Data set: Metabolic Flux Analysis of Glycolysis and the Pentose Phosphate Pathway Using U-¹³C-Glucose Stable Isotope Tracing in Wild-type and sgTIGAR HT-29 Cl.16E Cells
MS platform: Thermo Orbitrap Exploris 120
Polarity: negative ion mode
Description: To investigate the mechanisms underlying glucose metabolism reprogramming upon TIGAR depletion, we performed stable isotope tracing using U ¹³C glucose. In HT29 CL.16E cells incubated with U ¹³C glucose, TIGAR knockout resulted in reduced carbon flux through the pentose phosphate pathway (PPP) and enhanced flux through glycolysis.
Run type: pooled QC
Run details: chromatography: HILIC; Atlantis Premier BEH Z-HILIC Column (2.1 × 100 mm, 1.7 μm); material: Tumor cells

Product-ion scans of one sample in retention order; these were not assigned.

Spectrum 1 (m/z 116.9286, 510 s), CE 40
66.010(21.4)
74.025(30.3)
90.010(100.0)
100.926(59.4)

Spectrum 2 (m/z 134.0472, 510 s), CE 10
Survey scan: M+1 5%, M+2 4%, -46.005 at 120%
107.024(1.7)
134.047(100.0)

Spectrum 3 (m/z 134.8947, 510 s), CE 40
65.014(1.9)
66.010(25.1)
79.081(1.2)
92.025(2.0)
93.021(11.8)
99.926(4.8)
108.032(13.4)
119.004(1.6)
134.895(100.0)

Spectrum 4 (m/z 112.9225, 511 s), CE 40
68.996(100.0)
112.922(7.8)

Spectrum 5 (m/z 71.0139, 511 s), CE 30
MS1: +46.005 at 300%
71.014(100.0)

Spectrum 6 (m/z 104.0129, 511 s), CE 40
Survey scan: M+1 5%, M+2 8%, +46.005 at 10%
52.578(5.8)
85.663(6.0)
88.696(6.0)
104.013(100.0)

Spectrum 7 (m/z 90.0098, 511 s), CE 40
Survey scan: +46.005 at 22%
52.648(7.6)
70.784(6.5)
74.404(7.3)
84.737(7.0)
90.010(100.0)

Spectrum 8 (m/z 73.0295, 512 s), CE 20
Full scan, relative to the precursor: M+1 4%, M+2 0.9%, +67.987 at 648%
66.497(100.0)

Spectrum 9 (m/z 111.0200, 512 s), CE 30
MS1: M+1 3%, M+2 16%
91.106(12.0)
111.020(100.0)

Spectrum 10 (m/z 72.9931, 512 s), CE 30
64.660(12.4)
72.993(100.0)

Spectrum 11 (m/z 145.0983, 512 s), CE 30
61.988(13.5)
145.098(100.0)

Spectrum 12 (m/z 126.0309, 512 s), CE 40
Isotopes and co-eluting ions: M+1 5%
125.900(100.0)
126.031(90.5)
126.057(27.3)

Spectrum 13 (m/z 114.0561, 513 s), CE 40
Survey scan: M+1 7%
66.596(3.3)
90.968(3.4)
105.354(3.0)
114.056(100.0)

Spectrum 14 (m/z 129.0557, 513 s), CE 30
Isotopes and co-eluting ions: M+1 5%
85.030(30.4)
129.056(100.0)

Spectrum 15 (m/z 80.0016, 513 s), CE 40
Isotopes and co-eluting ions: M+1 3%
53.275(2.4)
80.002(100.0)

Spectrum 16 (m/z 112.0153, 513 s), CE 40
68.002(64.8)
112.016(100.0)

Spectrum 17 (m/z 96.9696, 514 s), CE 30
78.959(100.0)
96.970(59.3)

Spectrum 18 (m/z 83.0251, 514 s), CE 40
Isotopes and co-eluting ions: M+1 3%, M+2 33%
58.027(6.4)
68.002(6.0)
83.025(100.0)

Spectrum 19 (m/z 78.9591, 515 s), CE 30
59.204(7.7)
71.547(8.1)
78.959(100.0)

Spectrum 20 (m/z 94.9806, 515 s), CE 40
52.931(6.0)
60.899(5.1)
76.970(100.0)
94.981(71.0)

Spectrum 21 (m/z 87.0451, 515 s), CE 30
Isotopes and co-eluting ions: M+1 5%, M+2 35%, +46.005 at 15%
75.956(19.9)
78.024(17.7)
87.045(100.0)

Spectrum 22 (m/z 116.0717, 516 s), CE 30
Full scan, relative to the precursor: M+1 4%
99.926(10.4)
116.072(100.0)

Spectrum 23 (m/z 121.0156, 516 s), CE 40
65.014(4.0)
93.021(7.0)
94.024(8.8)
119.037(4.2)
121.016(100.0)

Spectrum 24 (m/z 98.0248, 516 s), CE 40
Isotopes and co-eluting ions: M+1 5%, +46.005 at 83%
57.945(7.4)
59.375(7.4)
63.015(7.7)
94.161(8.4)
98.025(100.0)

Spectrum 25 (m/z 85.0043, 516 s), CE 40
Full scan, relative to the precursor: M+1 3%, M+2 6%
80.495(100.0)

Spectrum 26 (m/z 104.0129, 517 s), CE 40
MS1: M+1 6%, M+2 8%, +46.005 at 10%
61.572(5.7)
61.989(5.2)
68.375(6.3)
87.777(4.8)
104.013(100.0)

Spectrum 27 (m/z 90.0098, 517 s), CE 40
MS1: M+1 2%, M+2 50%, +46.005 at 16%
55.548(8.1)
68.299(7.8)
69.379(8.3)
71.921(8.1)
84.595(8.7)
90.010(100.0)

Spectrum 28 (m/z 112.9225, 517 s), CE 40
68.996(100.0)
112.923(9.2)

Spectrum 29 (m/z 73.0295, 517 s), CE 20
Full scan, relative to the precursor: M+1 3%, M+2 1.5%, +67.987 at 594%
52.831(100.0)

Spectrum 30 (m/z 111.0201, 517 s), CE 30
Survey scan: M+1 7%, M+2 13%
111.000(19.3)
111.010(25.8)
111.020(100.0)
111.031(28.9)

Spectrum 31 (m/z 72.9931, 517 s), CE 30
68.982(13.8)
72.993(100.0)

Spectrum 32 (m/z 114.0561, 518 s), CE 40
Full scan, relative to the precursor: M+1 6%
114.056(100.0)

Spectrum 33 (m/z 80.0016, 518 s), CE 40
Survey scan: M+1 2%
56.672(2.0)
71.670(2.3)
77.013(2.2)
80.002(100.0)

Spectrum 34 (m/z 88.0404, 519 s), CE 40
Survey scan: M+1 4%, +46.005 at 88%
57.253(3.1)
88.040(100.0)

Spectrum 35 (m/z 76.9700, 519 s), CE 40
76.970(100.0)

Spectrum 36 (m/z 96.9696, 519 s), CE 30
78.959(100.0)
96.970(80.4)

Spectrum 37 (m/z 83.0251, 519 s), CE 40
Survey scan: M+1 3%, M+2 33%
52.004(5.7)
68.047(5.1)
83.025(100.0)

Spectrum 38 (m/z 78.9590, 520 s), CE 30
78.919(81.5)
78.959(100.0)
79.018(21.1)

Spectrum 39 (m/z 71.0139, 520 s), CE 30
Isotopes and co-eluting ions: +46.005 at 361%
70.447(33.6)
71.014(100.0)

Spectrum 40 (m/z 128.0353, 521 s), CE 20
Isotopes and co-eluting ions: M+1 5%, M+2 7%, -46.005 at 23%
58.424(3.5)
64.794(4.2)
99.995(7.6)
123.230(3.2)
128.035(100.0)
